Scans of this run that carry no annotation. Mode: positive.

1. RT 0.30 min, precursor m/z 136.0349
91.0541: 7 | 97.0077: 9 | 99.0032: 14 | 113.0189: 45 | 117.9594: 5 | 122.0192: 100 | 136.0347: 31

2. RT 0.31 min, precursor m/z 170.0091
80.9451: 7 | 113.9637: 12 | 116.9662: 19 | 132.9779: 5 | 144.9776: 5 | 144.9976: 10 | 146.9931: 100 | 147.9940: 5 | 165.0036: 7

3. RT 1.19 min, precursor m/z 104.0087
58.0656: 20 | 60.9870: 10 | 78.9973: 21 | 84.9598: 7 | 97.0077: 100 | 99.0031: 9

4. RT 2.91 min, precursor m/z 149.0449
67.9352: 25 | 89.9399: 47 | 91.0574: 26 | 93.0369: 22 | 107.9501: 44 | 116.9660: 26 | 122.0191: 59 | 125.9609: 39 | 126.9721: 25 | 130.0287: 36 | 130.9665: 61 | 132.0036: 23 | 140.9511: 24 | 149.0448: 100

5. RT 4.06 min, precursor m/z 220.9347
59.0503: 5 | 90.9767: 100 | 91.0462: 5

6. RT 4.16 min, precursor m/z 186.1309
61.0108: 35 | 62.9901: 10 | 75.0264: 24 | 77.0055: 12 | 79.0212: 45 | 84.9598: 17 | 93.0367: 66 | 95.0158: 34 | 107.0522: 8 | 121.0682: 12 | 145.1045: 31 | 163.1149: 100 | 163.9396: 10 | 164.0294: 8

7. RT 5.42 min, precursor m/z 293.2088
95.0320: 5 | 164.0248: 6 | 211.0915: 5 | 235.0941: 8 | 293.2084: 100

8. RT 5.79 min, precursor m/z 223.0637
123.9497: 15 | 127.0742: 15 | 176.9794: 23 | 199.9972: 21 | 223.0637: 100

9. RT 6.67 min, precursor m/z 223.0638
76.0691: 21 | 142.8672: 21 | 200.9708: 34 | 207.0336: 25 | 209.0116: 24 | 223.0632: 100

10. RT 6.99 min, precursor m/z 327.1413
60.9027: 6 | 68.0577: 5 | 68.8978: 5 | 70.9708: 6 | 77.0055: 19 | 95.0157: 65 | 123.0413: 14 | 310.3098: 100

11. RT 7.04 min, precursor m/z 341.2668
51.9718: 5 | 64.9778: 8 | 67.0965: 7 | 91.8673: 11 | 161.9635: 7 | 196.9685: 7 | 207.7736: 7 | 211.0938: 10 | 341.2666: 100

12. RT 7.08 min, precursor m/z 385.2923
78.8721: 4 | 123.0416: 10 | 353.0780: 4 | 385.2926: 100

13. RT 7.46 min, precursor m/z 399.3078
64.9779: 21 | 91.8675: 7 | 100.9353: 6 | 123.0419: 10 | 194.9355: 15 | 311.2923: 8 | 359.0420: 8 | 399.3085: 100

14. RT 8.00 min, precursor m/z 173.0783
54.9109: 5 | 60.0533: 6 | 90.9036: 7 | 100.0243: 16 | 118.0351: 11 | 131.9301: 9 | 149.9403: 24 | 150.0143: 9 | 173.0788: 100

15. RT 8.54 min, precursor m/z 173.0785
116.0603: 6 | 116.0695: 6 | 149.9409: 13 | 153.9794: 6 | 173.0788: 100

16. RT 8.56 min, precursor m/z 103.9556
58.0657: 25 | 62.9295: 100

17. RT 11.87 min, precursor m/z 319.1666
64.9777: 17 | 90.9765: 11 | 141.1776: 6 | 319.1668: 100

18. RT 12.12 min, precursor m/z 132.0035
62.9295: 5 | 72.9374: 57 | 87.0040: 6 | 88.0043: 27 | 89.0020: 13 | 90.9032: 20 | 90.9477: 23 | 97.0089: 17 | 98.0073: 7 | 99.0032: 49 | 104.0086: 5 | 113.9636: 41 | 121.9662: 5 | 122.0192: 100

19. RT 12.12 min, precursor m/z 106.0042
56.9653: 10 | 60.9870: 13 | 64.9276: 26 | 65.9407: 30 | 78.9972: 23 | 97.0077: 100 | 99.0034: 11

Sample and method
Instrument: Q Exactive
Run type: blank
Method: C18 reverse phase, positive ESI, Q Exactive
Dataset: SD Zoo - Rhino fecal samples 2019
